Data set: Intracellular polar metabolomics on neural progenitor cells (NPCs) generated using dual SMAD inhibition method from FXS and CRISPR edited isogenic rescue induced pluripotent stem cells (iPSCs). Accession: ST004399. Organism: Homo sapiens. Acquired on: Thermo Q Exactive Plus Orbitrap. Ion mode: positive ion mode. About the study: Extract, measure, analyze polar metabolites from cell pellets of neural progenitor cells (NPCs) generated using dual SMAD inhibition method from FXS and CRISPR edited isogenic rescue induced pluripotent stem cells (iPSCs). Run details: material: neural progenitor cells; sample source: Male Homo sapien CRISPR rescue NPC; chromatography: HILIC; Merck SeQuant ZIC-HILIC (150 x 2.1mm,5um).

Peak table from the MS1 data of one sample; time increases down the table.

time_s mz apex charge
511 120.081 1.2e5 -
511 76.020 1.1e5 -
511 760.584 9.4e4 -
511 232.082 9.2e4 -
511 339.373 7.6e4 -
513 162.022 6.0e5 -
513 519.178 5.6e5 1
513 76.022 4.2e5 -
513 194.085 1.9e5 -
513 266.123 1.8e5 -
513 214.099 1.5e5 -
513 332.078 1.2e5 -
513 268.119 1.0e5 -
514 384.114 2.6e5 -
514 180.062 2.2e5 -
514 183.080 2.0e5 -
514 125.107 1.4e5 -
515 114.103 6.8e5 -
515 264.101 4.1e5 -
515 332.068 2.6e5 -
515 252.107 2.5e5 -
515 100.076 1.9e5 -
515 477.113 1.9e5 -
515 308.146 1.4e5 -
515 140.070 1.1e5 -
515 171.145 6.7e4 -
517 333.177 2.7e5 -
517 226.038 2.0e5 -
517 568.184 1.4e5 -
517 152.049 1.3e5 -
517 359.192 1.2e5 -
517 358.218 1.1e5 -
518 119.058 5.9e5 -
518 72.056 3.3e5 -
518 470.143 2.8e5 -
518 227.034 1.8e5 -
518 85.042 1.7e5 -
518 106.099 8.6e4 -
520 340.027 8.1e5 -
520 149.057 6.2e5 -
520 513.139 5.9e5 -
520 131.034 4.5e5 -
520 85.029 4.1e5 -
520 491.157 3.6e5 -
520 317.082 3.6e5 -
520 211.056 2.7e5 -
520 251.096 1.9e5 -
520 138.055 1.1e5 -
521 100.051 5.4e5 -
521 179.154 5.3e5 -
521 158.045 4.7e5 -
521 198.053 3.3e5 -
521 252.082 1.8e5 -
521 372.318 1.5e5 -
521 345.078 1.4e5 -
522 353.095 3.0e5 -
522 148.118 1.4e5 -
524 88.040 7.7e5 -
525 582.210 7.6e5 -
525 268.111 2.8e5 -
525 80.973 1.9e5 -
525 71.072 1.5e5 -
527 166.026 4.4e5 -
527 159.076 2.9e5 -
527 116.034 1.9e5 -
528 265.079 7.9e5 -
528 162.076 7.1e5 -
528 124.041 3.8e5 -
528 182.865 2.5e5 -
528 91.784 2.2e5 -
528 185.293 2.1e5 -
529 187.081 6.8e5 -
529 140.011 5.1e5 -
529 286.591 4.9e5 -
529 367.120 3.8e5 -
529 316.574 3.0e5 -
529 301.152 2.8e5 -
529 71.073 2.0e5 -
531 183.995 5.9e5 -
531 469.656 4.5e5 -
531 578.226 4.4e5 -
531 592.161 4.3e5 -
531 572.187 2.3e5 -
531 284.053 1.8e5 -
532 487.072 3.4e5 -
532 417.112 2.6e5 -
532 449.087 2.4e5 -
532 318.177 1.4e5 -
534 88.113 2.3e5 -
535 148.080 1.5e5 -
535 336.140 1.4e5 -
537 284.032 2.3e5 -
537 271.103 2.1e5 -
537 132.150 1.8e5 -
537 235.092 1.4e5 -
537 473.138 1.2e5 -
538 264.192 1.7e5 -
538 178.134 1.5e5 -
538 193.154 1.3e5 -
538 184.043 8.6e4 -
538 87.044 7.4e4 -
538 285.119 5.8e4 -
539 316.190 4.6e5 -
539 90.055 1.9e5 -
539 164.092 1.3e5 -
539 184.116 1.1e5 -
539 333.168 1.0e5 -
539 164.128 7.0e4 -
541 223.165 1.2e5 -
541 164.070 1.0e5 -
541 167.093 8.3e4 -
541 82.066 7.1e4 -
541 262.036 6.8e4 -
542 310.113 5.9e5 1
542 139.018 5.8e5 -
542 292.102 2.4e5 -
542 491.032 1.8e5 -
542 184.102 1.6e5 -
542 150.077 1.5e5 -
542 192.032 1.4e5 -
542 611.101 1.3e5 -
542 166.064 1.3e5 -
542 101.071 1.2e5 -
542 506.014 9.0e4 -
542 146.027 8.0e4 -
542 105.074 6.8e4 -
544 112.051 7.4e5 -
544 431.072 2.3e5 -
544 308.064 2.0e5 -
544 395.108 2.0e5 -
544 172.072 1.6e5 -
544 222.116 1.6e5 -
544 791.154 1.1e5 -
544 166.086 9.1e4 -
544 450.018 9.0e4 -
544 194.093 8.7e4 -
544 315.058 8.1e4 -
544 455.075 7.9e4 -
544 118.065 6.5e4 -
544 215.094 6.3e4 -
544 273.119 6.2e4 -
545 290.020 3.0e5 -
545 184.098 1.2e5 -
545 322.017 1.2e5 -
545 625.115 1.1e5 -
545 216.014 1.1e5 -
547 405.009 7.4e5 1
547 227.125 6.1e5 -
547 282.118 4.0e5 1
547 422.035 3.6e5 -
547 115.063 2.2e5 -
547 261.127 1.5e5 -
547 156.042 1.4e5 -
547 653.146 1.0e5 -
547 120.091 9.5e4 -
547 303.137 9.0e4 -
547 213.040 8.7e4 -
547 146.118 8.0e4 -
547 109.029 7.9e4 -
547 234.025 7.3e4 -
547 129.055 7.1e4 -
547 194.032 6.5e4 -
547 414.037 5.4e4 -
548 332.331 2.1e5 -
548 168.149 1.2e5 -
548 182.165 1.2e5 -
548 304.300 1.0e5 -
548 310.095 9.8e4 -
548 205.082 8.3e4 -
548 72.045 8.2e4 -
548 168.113 7.9e4 -
548 150.055 6.2e4 -
549 74.061 7.1e5 -
549 168.065 5.2e5 1
549 324.059 4.1e5 -
549 630.072 2.6e5 -
549 615.154 1.8e5 -
549 91.029 1.3e5 -
549 274.092 9.9e4 -
549 192.113 9.5e4 -
549 268.118 8.6e4 -
549 279.093 7.6e4 -
549 118.091 7.2e4 -
549 417.377 5.0e4 -
551 247.166 1.7e5 -
551 260.053 1.7e5 -
551 239.031 9.9e4 -
551 498.219 9.2e4 -
551 209.092 9.0e4 -
551 258.109 8.9e4 -
551 234.001 7.7e4 -
551 156.991 7.2e4 -
551 163.054 5.5e4 -
551 156.065 5.3e4 -
552 141.122 2.8e5 -
552 276.119 2.0e5 -
552 191.066 1.8e5 -
552 262.103 1.5e5 -
552 142.106 1.1e5 -
552 245.059 1.1e5 -
552 186.196 8.2e4 -
552 162.102 8.1e4 -
552 75.057 6.1e4 -
554 167.081 5.0e5 -
554 194.129 1.7e5 -
554 107.061 1.5e5 -
554 139.106 1.2e5 -
554 119.085 8.5e4 -
554 241.031 7.2e4 -
554 182.092 7.0e4 -
554 339.264 6.8e4 -
554 148.087 6.2e4 -
554 185.128 6.0e4 -
554 206.102 5.7e4 -
554 127.050 5.3e4 -
555 231.097 7.4e5 1
555 294.202 1.5e5 -
555 279.686 1.1e5 -
555 143.118 7.5e4 -
555 215.157 5.7e4 -
555 188.139 5.7e4 -
555 134.118 5.3e4 -
555 219.106 5.3e4 -
557 139.018 5.8e5 -
557 280.186 2.6e5 -
557 234.077 1.6e5 -
557 158.129 1.5e5 -
557 89.108 1.1e5 -
557 197.128 7.5e4 -
557 275.171 6.4e4 -
558 330.073 2.9e5 -
558 146.165 2.7e5 -
558 209.149 1.5e5 -
558 144.113 1.3e5 -
558 191.187 1.2e5 -
558 204.134 1.2e5 -
558 268.186 1.0e5 -
558 222.181 1.0e5 -
558 183.080 9.9e4 -
558 118.082 8.7e4 -
558 241.985 8.3e4 -
558 106.100 7.4e4 -
558 114.078 6.8e4 -
558 205.097 6.7e4 -
558 326.228 5.7e4 -
558 239.160 5.6e4 -
559 114.103 4.7e5 -
559 152.118 2.7e5 -
559 165.102 2.7e5 -
559 176.118 1.6e5 -
559 142.097 1.4e5 -
559 119.118 1.1e5 -
559 262.151 1.1e5 -
559 132.150 1.0e5 -
559 167.154 9.5e4 -
559 193.155 9.3e4 -
559 129.139 8.7e4 -
559 135.092 8.3e4 -
559 166.134 7.5e4 -
559 347.167 7.5e4 -
559 254.150 6.8e4 -
559 73.077 6.4e4 -
559 180.113 5.9e4 -
559 110.073 5.1e4 -
559 175.108 4.6e4 -
561 250.051 3.4e5 -
561 112.087 2.7e5 -
561 316.190 2.6e5 -
561 164.118 2.6e5 -
561 177.102 2.2e5 -
561 159.149 2.0e5 -
561 182.129 1.7e5 -
561 232.140 1.4e5 -
561 170.129 1.3e5 -
561 236.139 1.2e5 -
561 325.092 1.2e5 -
561 187.071 1.2e5 -
561 305.014 1.0e5 -
561 364.994 9.4e4 -
561 189.123 8.7e4 -
561 161.128 8.2e4 -
561 220.133 6.6e4 -
561 150.112 5.1e4 -
562 343.012 5.2e5 -
562 205.022 3.3e5 -
562 162.112 2.6e5 -
562 466.020 2.4e5 -
562 305.027 1.7e5 -
562 400.145 1.1e5 -
562 446.033 1.1e5 -
562 246.049 1.1e5 -
562 120.966 1.1e5 -
562 220.999 8.6e4 -
562 104.110 8.0e4 -
564 220.003 6.3e5 -
564 424.064 3.6e5 -
564 239.106 2.4e5 -
564 589.028 1.9e5 -
564 565.084 1.1e5 -
564 532.187 1.0e5 -
564 353.114 8.8e4 -
564 179.081 8.4e4 -
564 118.091 7.9e4 -
564 230.150 7.4e4 -
564 251.166 7.3e4 -
564 278.248 5.6e4 -
564 187.144 5.5e4 -
564 156.138 5.4e4 -
564 206.081 5.2e4 -
564 402.991 5.0e4 -
564 215.094 4.5e4 -
565 164.008 4.6e5 -
565 198.080 2.2e5 -
565 184.066 2.0e5 -
565 302.999 1.8e5 -
565 137.071 1.7e5 -
565 143.023 9.7e4 -
565 167.118 8.0e4 -
565 178.072 7.2e4 -
565 329.661 6.9e4 -
565 173.128 6.6e4 -
565 365.207 5.6e4 -
565 89.060 5.0e4 -
565 348.070 4.9e4 -
567 422.978 2.6e5 -
567 545.986 1.5e5 -
567 91.054 1.0e5 -
567 221.077 7.2e4 -
567 138.091 6.1e4 -
567 87.056 5.7e4 -
567 75.057 5.1e4 -
568 142.020 1.3e5 -
568 124.052 6.6e4 -
568 217.082 4.2e4 -
569 114.092 7.6e5 -
569 299.970 3.5e5 -
569 379.936 3.1e5 -
569 502.944 2.5e5 -
569 492.008 1.1e5 -
569 216.087 1.1e5 -
569 400.976 1.1e5 -
571 459.902 4.0e5 -
571 209.059 1.2e5 -
571 263.123 1.2e5 -
571 457.926 8.9e4 -
571 277.967 8.5e4 -
571 270.064 8.2e4 -
572 259.957 1.7e5 -
572 373.911 9.9e4 -
572 91.054 9.7e4 -
572 519.869 7.8e4 -
572 233.059 7.4e4 -
572 244.033 7.1e4 -
572 599.835 7.1e4 -
572 118.065 6.6e4 -
572 248.087 5.4e4 -
572 161.980 4.8e4 -
572 180.102 4.6e4 -
572 85.029 3.8e4 -
574 144.982 7.1e5 -
574 416.860 4.7e5 -
574 357.933 3.5e5 1
574 335.073 3.0e5 -
574 98.985 2.5e5 -
574 414.884 2.3e5 -
574 176.961 1.3e5 -
574 256.928 1.2e5 -
574 275.934 1.2e5 -
574 221.017 9.1e4 -
574 439.903 7.6e4 -
574 136.067 6.3e4 -
574 556.793 6.1e4 -
574 430.862 5.3e4 -
574 117.066 4.8e4 -
574 177.958 4.6e4 -
574 481.885 4.0e4 -
575 336.894 3.9e5 -
575 88.022 3.2e5 -
575 300.983 3.0e5 -
575 146.980 2.7e5 -
575 109.029 1.0e5 -
575 263.081 8.1e4 -
575 140.011 7.1e4 -
575 224.058 4.5e4 -
575 101.060 3.8e4 -
577 105.103 8.1e5 -
577 218.984 2.7e5 -
577 75.057 6.6e4 -
577 388.342 5.0e4 -
577 168.102 4.5e4 -
577 183.077 4.4e4 -
578 134.027 2.8e5 -
578 267.064 2.8e5 -
578 438.842 8.6e4 -
578 290.146 7.2e4 -
578 131.082 6.0e4 -
578 461.918 5.5e4 -
578 654.770 4.9e4 -
578 293.097 4.6e4 -
578 261.037 4.4e4 -
